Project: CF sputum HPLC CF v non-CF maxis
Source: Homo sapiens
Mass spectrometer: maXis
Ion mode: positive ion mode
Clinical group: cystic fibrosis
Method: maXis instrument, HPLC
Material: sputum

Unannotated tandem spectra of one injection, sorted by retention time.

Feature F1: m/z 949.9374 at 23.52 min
913.4924 8.70; 864.4572 7.51; 791.0035 7.90; 672.2208 7.90; 656.4112 8.70; 583.2439 7.51; 540.4066 8.30; 477.1834 9.09; 442.3085 28.47; 441.3066 100.00; 310.2033 16.99; 282.2497 8.30; 232.1764 11.86; 231.1698 35.96; 212.1478 7.12; 211.1417 7.12; 203.1344 7.90; 180.0778 7.90

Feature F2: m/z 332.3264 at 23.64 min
318.2824 7.32; 316.2922 7.32; 315.3135 10.46; 272.2828 10.46; 271.2802 17.08; 270.2790 100.00; 262.2494 7.32; 233.0133 8.01; 226.9772 8.36; 225.1597 8.36; 210.0640 8.71; 206.8863 9.75; 140.1233 8.71; 132.0988 8.01; 114.0749 9.75; 110.0719 9.41; 109.0979 9.06; 102.0907 13.24

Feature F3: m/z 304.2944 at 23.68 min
304.2904 10.09; 287.2753 6.23; 286.2696 10.68; 275.0119 6.53; 257.2675 11.57; 256.2620 100.00; 242.2420 7.42; 237.0945 7.12; 229.2351 6.82; 227.0999 6.23; 178.9430 10.39; 173.0014 6.82; 146.9444 6.53; 122.0811 27.29; 118.0870 37.08; 109.0626 6.23; 104.0719 8.31; 65.0816 6.53

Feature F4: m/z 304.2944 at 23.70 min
286.2703 4.53; 257.2685 14.81; 256.2635 100.00; 242.2450 5.75; 210.2224 4.18; 203.0948 4.35; 202.8835 4.18; 191.9996 4.35; 182.9895 4.88; 162.0663 4.18; 151.0724 4.35; 122.0804 26.49; 118.0864 49.66; 110.0698 4.01; 106.0844 4.88; 104.0708 6.45; 102.0544 4.01; 101.0836 4.35

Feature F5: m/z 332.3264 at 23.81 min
314.3015 15.30; 302.1722 5.19; 271.2802 43.16; 270.2793 100.00; 267.2860 6.56; 244.2618 6.56; 226.2498 16.13; 220.9818 5.19; 173.1347 5.47; 154.1226 7.38; 150.1111 5.19; 150.0673 5.47; 138.0108 5.19; 137.0107 6.56; 120.0826 6.29; 102.0910 15.58; 88.0788 7.65

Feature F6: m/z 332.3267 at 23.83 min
314.3089 10.85; 314.2482 4.70; 272.2815 6.15; 271.2817 33.45; 270.2783 100.00; 226.2496 6.33; 226.1004 4.16; 223.0377 3.80; 153.0951 4.34; 150.1191 4.70; 141.1323 3.62; 132.1043 4.34; 123.1190 3.80; 103.0929 5.61; 102.1096 4.34; 102.0907 22.06; 102.0553 3.80; 90.0904 3.62

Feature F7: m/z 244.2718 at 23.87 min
242.2417 10.34; 227.2593 11.33; 226.2517 100.00; 225.1478 13.79; 202.2316 9.85; 200.2320 9.36; 176.1404 11.82; 168.0573 9.36; 160.0227 9.85; 158.9933 13.79; 153.0257 12.31; 139.9868 10.83; 136.9898 9.36; 132.0874 9.85; 117.0649 12.81; 116.0590 12.31; 115.0566 17.23; 113.0601 12.81

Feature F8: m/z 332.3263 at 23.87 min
315.3195 3.51; 314.3027 10.22; 272.2837 2.82; 271.2818 31.15; 270.2804 100.00; 267.1107 2.34; 265.1971 2.43; 227.2542 3.51; 226.2568 7.69; 209.0481 2.14; 197.2053 2.14; 171.0284 2.63; 151.1263 2.43; 150.1115 5.16; 144.1049 2.04; 132.1040 2.53; 120.0827 2.34; 102.0924 15.19

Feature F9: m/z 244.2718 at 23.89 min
227.2564 15.29; 226.2523 100.00; 200.1167 6.31; 193.0590 6.65; 171.0744 8.64; 170.0533 12.96; 169.0625 9.63; 168.0556 16.95; 164.7960 8.31; 153.0436 7.31; 143.0639 9.30; 138.9913 7.31; 131.0749 8.64; 125.0169 9.97; 119.0892 8.31; 116.0633 12.96; 115.0538 16.28; 110.0699 6.65

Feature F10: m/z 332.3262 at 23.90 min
314.3069 11.67; 307.0545 4.21; 271.2812 16.96; 270.2792 100.00; 270.0889 2.85; 269.2711 2.85; 245.2681 4.07; 244.2643 5.02; 224.9808 2.98; 172.1735 3.53; 150.1085 2.85; 129.1021 2.71; 121.0126 2.85; 118.0856 2.71; 102.0909 18.18; 97.0686 2.71; 80.9846 2.71; 61.9353 3.26

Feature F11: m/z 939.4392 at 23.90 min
873.3478 3.51; 798.3091 3.14; 584.2126 9.41; 443.3142 14.39; 442.3114 27.69; 441.3051 100.00; 424.2852 3.69; 351.0161 4.06; 311.2155 6.82; 310.2128 5.72; 251.1240 4.43; 245.0741 3.88; 232.1743 6.27; 231.1702 20.48; 226.9473 4.61; 213.1643 3.51; 211.1428 4.43; 132.1011 3.69

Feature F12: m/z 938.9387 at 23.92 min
798.3153 5.70; 784.4526 3.74; 541.3726 6.06; 452.0519 3.56; 443.3215 7.49; 443.2355 3.56; 442.3101 37.43; 441.3067 100.00; 440.4523 4.28; 423.2924 5.70; 395.3121 3.56; 310.2118 10.16; 231.1718 14.26; 229.1599 4.28; 212.1490 5.53; 211.1427 7.13; 183.1482 4.64; 173.1348 3.74

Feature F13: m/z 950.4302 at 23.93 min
884.8891 5.44; 694.8303 3.73; 477.1269 6.88; 463.2856 5.73; 455.1599 5.44; 443.3137 14.90; 442.3068 25.78; 441.3086 100.00; 311.2070 10.89; 310.2088 14.61; 231.1729 35.52; 221.1888 6.59; 211.1458 11.75; 183.1442 12.32

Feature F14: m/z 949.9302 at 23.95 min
699.2339 8.00; 625.3110 8.00; 555.2594 6.15; 463.3021 9.54; 446.3423 7.69; 443.3130 11.69; 442.3127 47.68; 441.3066 100.00; 344.2586 6.46; 311.2139 7.07; 310.2113 10.77; 304.2816 6.77; 282.2095 8.62; 232.1746 7.07; 231.1694 18.15; 211.1461 11.69; 132.1023 7.39; 108.9484 6.77

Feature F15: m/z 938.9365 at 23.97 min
798.3151 7.55; 682.2527 4.34; 628.3726 3.96; 584.2145 5.28; 443.3176 3.78; 442.4132 3.78; 442.3105 26.22; 441.3074 100.00; 423.2878 8.68; 380.2440 4.72; 310.2139 14.15; 234.1040 4.34; 232.1726 10.00; 231.1697 18.12; 229.1509 3.78; 221.0676 7.17; 212.1466 3.96; 211.1427 3.78

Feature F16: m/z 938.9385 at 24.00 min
540.3621 5.29; 444.3289 6.13; 443.3304 6.41; 442.3096 53.47; 441.3080 100.00; 430.9329 6.41; 381.2994 5.29; 358.1665 5.29; 340.1483 5.57; 311.2124 6.41; 310.2101 13.65; 245.0710 6.41; 231.1721 25.90; 226.9546 11.42; 213.1598 5.57; 211.1449 11.42; 183.1456 12.26; 132.0966 5.29

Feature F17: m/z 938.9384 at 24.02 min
798.3059 9.45; 584.2378 9.82; 443.5036 11.64; 443.3173 10.91; 442.3140 39.28; 441.3065 100.00; 441.1396 6.18; 423.2947 7.64; 311.2193 7.64; 310.2102 6.18; 234.7433 8.73; 232.1752 5.09; 231.1694 26.90; 226.9546 9.09; 217.9278 9.82; 215.1369 8.00; 201.0938 8.73; 183.1490 6.18

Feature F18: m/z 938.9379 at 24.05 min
584.2216 13.85; 583.8439 7.12; 582.7587 8.24; 489.2449 7.49; 456.1686 5.62; 443.3254 7.12; 442.3079 14.61; 441.3080 100.00; 425.2231 7.49; 313.1599 7.49; 243.1046 7.49; 232.1702 7.12; 231.1686 8.24; 230.1570 7.87; 211.1458 8.24; 204.1386 8.24; 203.0663 7.12; 183.1574 9.36

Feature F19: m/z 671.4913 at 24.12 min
567.4310 11.19; 566.4269 38.99; 548.4143 15.93; 539.4265 9.16; 538.4312 9.83; 454.3409 11.87; 453.3445 24.07; 435.3297 16.61; 424.3913 8.47; 404.2521 10.85; 364.1395 11.52; 340.1942 9.49; 299.2077 10.51; 243.1418 21.69; 187.1256 12.20; 186.1242 100.00; 169.0959 11.19; 129.1022 51.86

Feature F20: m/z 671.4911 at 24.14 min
567.4288 15.73; 566.4266 20.68; 549.4261 9.88; 548.4129 17.29; 454.3449 12.96; 453.3484 15.43; 435.3360 10.49; 404.2497 13.57; 347.2279 31.79; 281.1985 15.43; 243.1444 15.43; 197.1644 9.57; 187.1261 27.78; 186.1228 77.15; 168.1073 7.41; 129.1269 8.03; 129.1020 100.00; 107.9732 8.64

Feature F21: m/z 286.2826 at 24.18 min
270.2856 9.22; 269.2672 29.44; 268.2631 100.00; 227.2618 13.83; 226.2566 10.28; 221.0351 7.80; 217.1302 8.51; 182.0628 7.80; 171.0119 15.95; 168.0944 9.58; 132.9617 17.37; 124.0052 7.80; 112.0371 9.22; 111.0021 7.45; 106.0864 13.83; 102.0932 7.80; 100.0754 89.36; 93.0678 8.51

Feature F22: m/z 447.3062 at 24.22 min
427.3087 73.06; 349.2043 76.92; 289.0506 80.77; 276.8714 73.06; 250.1231 92.29; 225.1598 73.06; 211.0420 73.06; 193.1087 73.06; 157.0938 88.43; 111.1173 76.92; 111.0398 76.92; 99.0452 73.06; 80.0249 100.00

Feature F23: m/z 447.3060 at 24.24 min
445.2757 100.00; 417.9860 57.90; 371.2191 50.00; 313.2167 65.79; 268.3047 60.52; 260.1097 50.00; 214.1263 55.27; 210.2168 63.17; 170.0592 52.62; 163.1210 55.27; 111.0273 60.52; 97.0275 63.17

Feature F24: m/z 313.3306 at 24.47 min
279.1157 6.41; 270.2677 8.29; 269.2651 35.30; 268.2647 100.00; 255.1116 8.83; 236.1437 7.22; 228.1200 5.88; 227.1179 10.42; 211.2111 5.88; 199.1197 6.41; 194.9449 9.63; 180.8819 6.68; 155.1513 5.88; 137.1391 6.15; 123.1201 6.68; 109.1030 6.41; 106.0859 44.65; 68.9928 6.68

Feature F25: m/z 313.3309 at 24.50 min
275.9916 4.85; 269.2665 8.48; 268.2642 100.00; 255.1195 6.87; 241.1311 4.85; 233.0594 8.48; 231.0539 4.04; 227.1188 14.34; 198.1584 4.65; 196.9150 4.24; 167.0830 4.85; 159.0811 4.85; 149.0618 9.30; 136.0444 4.24; 119.1174 4.04; 107.0786 4.65; 106.0859 26.46; 95.0844 13.54

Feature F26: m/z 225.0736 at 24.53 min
225.0762 4.45; 208.0570 5.51; 207.0564 13.13; 197.0721 9.11; 191.0504 4.45; 180.0618 15.67; 179.0611 100.00; 171.0536 7.84; 170.0601 7.63; 152.0500 12.29; 137.9642 8.05; 128.9666 4.24; 126.9663 7.84; 118.9655 5.51; 117.9839 4.45; 116.9718 11.87; 98.9592 4.87; 96.9413 6.35

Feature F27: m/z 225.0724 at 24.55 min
207.0518 10.63; 197.0659 6.26; 180.0939 4.55; 180.0642 29.59; 179.0603 100.00; 171.0520 7.02; 160.9043 4.17; 153.0430 6.64; 152.0515 5.69; 140.9837 4.36; 130.0436 4.36; 126.0349 3.99; 118.9981 3.80; 117.9788 3.80; 116.9712 9.68; 113.9391 3.80; 102.0353 3.80; 96.9407 3.80

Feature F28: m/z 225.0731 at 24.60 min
208.0546 5.10; 207.0519 18.57; 197.0761 10.61; 180.0609 15.10; 179.0607 100.00; 171.0506 4.69; 170.0510 4.90; 153.0461 7.76; 139.9728 4.90; 134.9914 4.28; 128.9648 4.08; 121.0280 4.49; 120.0828 4.90; 116.9717 8.78; 115.9534 5.10; 114.9665 5.10; 111.9867 4.90; 102.0313 4.28

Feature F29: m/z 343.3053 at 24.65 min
341.2993 5.29; 297.2988 5.29; 254.2536 4.50; 241.2353 35.99; 240.2318 100.00; 226.2209 7.67; 216.9810 8.20; 211.2027 9.52; 196.9207 5.29; 186.2230 7.41; 183.1755 3.97; 165.1718 5.03; 141.1301 6.62; 123.1172 6.09; 109.0994 15.61; 95.0838 15.61; 91.0536 5.55

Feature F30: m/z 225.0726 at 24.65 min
208.0579 5.45; 207.0559 10.74; 197.0664 9.26; 189.0471 4.13; 180.0627 11.41; 179.0611 100.00; 178.9725 4.13; 178.9379 3.80; 170.0607 8.92; 152.0482 8.43; 148.0819 3.64; 143.9332 3.80; 137.9666 3.80; 137.0947 3.80; 128.0503 3.97; 117.9789 5.45; 116.9705 3.64; 99.9664 3.80

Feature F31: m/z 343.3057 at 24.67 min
341.3250 3.65; 317.9422 3.19; 254.2462 8.51; 241.2349 21.42; 240.2323 100.00; 211.2067 3.04; 184.1778 3.95; 183.1718 11.10; 178.0534 3.80; 167.1062 3.34; 166.1695 2.89; 164.0822 3.49; 141.1277 3.95; 123.1169 5.47; 109.0995 11.40; 106.0381 3.80; 95.0844 3.80; 78.0612 4.41

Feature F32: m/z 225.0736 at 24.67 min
207.0563 8.72; 197.0747 10.24; 181.0598 3.86; 180.0644 8.39; 179.0602 100.00; 179.0230 3.86; 170.0603 3.86; 153.0402 5.03; 152.0480 11.07; 128.9712 4.03; 128.0494 4.19; 127.9722 6.21; 126.9698 4.70; 117.9766 5.70; 117.9594 3.86; 116.9723 6.71; 98.9624 4.03; 96.9366 5.37

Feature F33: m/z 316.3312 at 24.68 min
298.3102 6.79; 272.2843 4.59; 269.2614 6.99; 268.2601 3.49; 264.2635 2.29; 250.0540 2.60; 208.9561 2.29; 192.0659 2.29; 167.9553 2.29; 141.0710 2.40; 113.0580 2.20; 107.0890 9.68; 106.0862 100.00; 106.0463 2.60; 104.0757 2.20; 102.0906 7.78; 88.0763 2.69; 82.8831 2.49

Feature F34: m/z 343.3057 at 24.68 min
341.3359 2.79; 254.2635 4.43; 242.2369 5.36; 241.2348 16.88; 240.2331 100.00; 210.0929 2.68; 183.1726 15.95; 183.0004 2.56; 171.9362 2.44; 165.1620 4.07; 142.0242 3.49; 123.1191 4.77; 123.0750 2.56; 109.1021 4.43; 105.0303 3.14; 96.0889 2.68; 95.0851 2.91; 91.0565 2.79

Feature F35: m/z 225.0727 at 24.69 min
208.0587 5.71; 207.0577 13.65; 180.0626 23.65; 179.0606 100.00; 171.0592 3.49; 167.9141 3.49; 164.0338 3.49; 155.9788 4.44; 153.0491 7.14; 152.0511 5.55; 140.9789 3.65; 126.9874 4.60; 118.9662 4.92; 117.9810 3.33; 115.9641 4.44; 114.9451 6.35; 99.9680 3.33; 98.9226 3.33

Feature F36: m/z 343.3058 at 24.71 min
254.2514 2.52; 242.2424 4.81; 241.2347 29.57; 240.2325 100.00; 233.9490 2.40; 211.2182 3.73; 184.1775 6.61; 183.1739 24.63; 183.0191 2.64; 125.0146 2.64; 123.1211 3.97; 119.0805 2.88; 110.1078 2.88; 109.1019 2.52; 107.0847 3.49; 96.0870 3.37; 95.0851 2.64; 93.0698 2.40

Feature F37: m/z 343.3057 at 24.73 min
242.2378 3.33; 241.2345 22.25; 241.1806 2.03; 240.2333 100.00; 219.9960 2.19; 216.1646 2.28; 211.2008 2.84; 183.1754 14.05; 165.0871 2.03; 136.1094 2.11; 123.1169 3.25; 109.1027 4.87; 95.0845 3.98

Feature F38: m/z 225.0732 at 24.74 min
208.0590 6.16; 207.0555 17.97; 198.0719 6.81; 197.0690 11.55; 180.1206 3.21; 180.0622 13.10; 179.0605 100.00; 170.0592 3.21; 167.1653 3.08; 163.9244 2.82; 153.0438 5.01; 152.0479 7.96; 123.1191 2.95; 116.9735 7.19; 100.9598 2.70; 98.9604 2.70; 98.1194 3.21; 97.9423 2.95

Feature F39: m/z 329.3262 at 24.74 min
284.2977 4.51; 280.0997 5.42; 270.2773 11.29; 269.2644 21.90; 268.2634 100.00; 267.8685 4.51; 229.0006 5.19; 211.2093 11.96; 187.0514 4.74; 174.0465 4.97; 171.0069 5.87; 159.1187 5.19; 151.1450 4.29; 135.0076 4.97; 134.0782 4.51; 117.0693 4.51; 102.0934 5.64; 95.0855 6.09

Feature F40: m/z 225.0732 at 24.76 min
209.0654 3.54; 207.0516 14.33; 197.0733 7.24; 192.9348 3.23; 181.0771 3.23; 180.0617 24.96; 179.0602 100.00; 171.0554 5.39; 161.9095 3.08; 153.0436 6.01; 152.0477 13.40; 148.0916 2.93; 146.0566 2.93; 128.9667 2.93; 126.9671 7.09; 116.9705 8.94; 98.9589 3.23; 54.9825 3.23

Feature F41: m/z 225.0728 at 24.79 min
207.0554 19.56; 198.0672 3.88; 197.0703 18.26; 185.1393 4.24; 181.0683 9.59; 180.0626 24.35; 179.0611 100.00; 178.8155 5.17; 171.0559 5.35; 152.0506 6.27; 151.0383 4.61; 133.0878 3.69; 124.0008 3.88; 121.1001 3.88; 118.9628 3.88; 114.9493 4.43; 113.9455 4.61; 105.0353 4.06

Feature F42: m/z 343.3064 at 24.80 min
242.2373 2.00; 241.2356 16.64; 240.2327 100.00; 184.1759 2.39; 183.1749 12.40; 123.1182 2.00; 109.1010 3.03; 95.0861 3.95

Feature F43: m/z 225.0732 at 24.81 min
208.0624 4.07; 207.0538 14.45; 197.0936 3.02; 197.0710 10.77; 181.0671 5.65; 180.0640 15.77; 179.0602 100.00; 178.0480 2.50; 171.0578 4.47; 170.0593 4.21; 153.0387 2.50; 152.0480 12.22; 141.9603 2.89; 129.0511 3.15; 128.0484 3.28; 116.9765 3.15; 101.0157 2.50; 99.9687 5.12

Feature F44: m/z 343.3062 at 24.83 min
242.2362 3.54; 241.2349 21.72; 240.2325 100.00; 183.1735 15.05; 109.1013 3.97; 95.0844 2.39; 93.0717 2.35

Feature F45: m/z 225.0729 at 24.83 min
208.0566 4.46; 207.0555 9.90; 197.0685 11.99; 180.0636 20.78; 179.1879 3.21; 179.0604 100.00; 171.0524 4.88; 170.0625 6.00; 152.0516 12.55; 141.9674 3.63; 135.1161 3.63; 130.0526 3.49; 128.0444 3.21; 126.9675 3.91; 118.9664 3.07; 116.9733 9.06; 98.9606 6.00; 96.9402 4.32

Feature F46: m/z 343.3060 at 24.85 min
242.2360 2.30; 241.2356 20.76; 240.2326 100.00; 183.1745 10.81; 123.1166 2.13; 109.1014 2.38; 95.0865 2.84

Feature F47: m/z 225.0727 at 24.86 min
209.0165 3.56; 207.0553 18.25; 198.0733 6.62; 197.0692 16.32; 180.0623 20.84; 179.0598 100.00; 178.9538 3.23; 171.0559 7.92; 170.0545 6.14; 153.0468 7.75; 152.0520 8.72; 137.9631 3.23; 128.0482 3.88; 125.0369 3.23; 117.9840 3.23; 116.9712 5.65; 109.0648 3.07; 96.0469 3.72

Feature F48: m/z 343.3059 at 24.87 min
241.2352 20.20; 240.2324 100.00; 183.1731 10.83; 123.1162 2.12; 109.1012 3.67; 95.0841 2.18

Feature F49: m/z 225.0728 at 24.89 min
207.0580 14.67; 197.0708 10.40; 196.9207 3.52; 180.0627 7.95; 179.0603 100.00; 171.0555 8.11; 170.0647 3.52; 154.9335 3.67; 153.0444 8.72; 152.0504 14.22; 128.0536 3.52; 126.9696 7.65; 116.9689 6.42; 114.9452 3.21; 105.0679 3.36; 100.9518 3.21; 98.9586 3.21; 79.8792 3.98

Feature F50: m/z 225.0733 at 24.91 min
212.0599 3.67; 207.0540 19.95; 198.0727 5.72; 197.0701 17.00; 180.0647 21.85; 179.0600 100.00; 178.8182 4.25; 171.0520 4.25; 154.0414 3.52; 152.0483 8.80; 149.0256 3.37; 126.9689 4.69; 118.9678 3.52; 116.9715 7.33; 114.9477 3.23; 96.9373 3.37; 74.9315 3.23; 45.9215 3.23

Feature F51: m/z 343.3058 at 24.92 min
242.2365 2.05; 241.2346 18.65; 240.2325 100.00; 183.1743 10.18; 123.1162 2.45; 109.1011 4.87; 95.0847 2.03

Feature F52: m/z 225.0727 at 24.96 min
225.0714 6.24; 208.0548 5.44; 207.0536 15.36; 198.0714 4.48; 197.0698 13.76; 181.0812 3.84; 180.0610 13.44; 179.0608 100.00; 171.0537 5.92; 152.0504 9.44; 149.0205 4.16; 134.0368 3.52; 126.9667 7.52; 119.9783 5.12; 116.9713 6.24; 114.0580 4.48; 99.9694 4.64; 98.9606 3.84

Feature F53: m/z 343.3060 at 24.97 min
242.2372 2.57; 241.2357 25.02; 240.2330 100.00; 183.1740 11.40; 109.1029 4.54; 95.0865 2.39

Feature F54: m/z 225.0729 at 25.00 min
223.0824 3.72; 208.0559 5.21; 207.0553 16.37; 197.0703 12.20; 180.0621 17.11; 179.0603 100.00; 171.0612 5.80; 153.0435 4.76; 152.0504 12.50; 149.0245 3.72; 128.0494 3.57; 126.9651 3.57; 118.9656 3.72; 118.1106 3.27; 116.9703 5.65; 114.9473 3.42; 113.1067 3.42; 98.9625 3.72

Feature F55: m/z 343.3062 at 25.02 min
242.2416 2.56; 241.2351 21.67; 240.2328 100.00; 183.1736 13.15; 109.1021 2.69; 95.0854 2.32

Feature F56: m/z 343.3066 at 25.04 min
241.2356 15.62; 240.2325 100.00; 183.1743 10.75; 109.1015 3.41; 95.0852 2.35

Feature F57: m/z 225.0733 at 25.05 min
208.0631 3.46; 207.0551 19.29; 198.0746 4.20; 197.0701 7.54; 181.0712 4.70; 180.0638 15.21; 179.0607 100.00; 170.0600 4.08; 152.0506 4.20; 128.0494 6.43; 119.0844 4.70; 119.0523 2.72; 116.9732 4.20; 112.9333 2.84; 102.0373 3.34; 98.9622 4.57; 97.9403 3.21; 95.0849 2.72

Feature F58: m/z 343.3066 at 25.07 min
241.2355 16.14; 240.2324 100.00; 183.1738 10.51; 109.1014 2.92; 95.0852 2.66

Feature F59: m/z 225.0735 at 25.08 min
208.0591 3.78; 207.0540 19.73; 197.0695 5.14; 197.0434 3.65; 180.0628 10.14; 179.0609 100.00; 156.0440 3.24; 153.0475 9.46; 152.0491 7.84; 142.9331 2.97; 125.0369 3.51; 120.0501 2.97; 117.9795 4.73; 116.9725 5.00; 114.9472 2.97; 114.9280 3.11; 98.9617 6.49; 96.9355 3.11

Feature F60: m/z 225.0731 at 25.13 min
207.0542 30.76; 197.0719 12.45; 180.0620 11.84; 179.0598 100.00; 176.0191 2.44; 172.0640 2.81; 170.0604 5.86; 152.0482 7.08; 150.9235 2.69; 143.0472 2.56; 133.0145 3.91; 130.0390 2.93; 129.0484 2.56; 116.9734 4.15; 114.9984 2.44; 99.9667 2.44; 96.9377 2.44; 91.0137 2.69
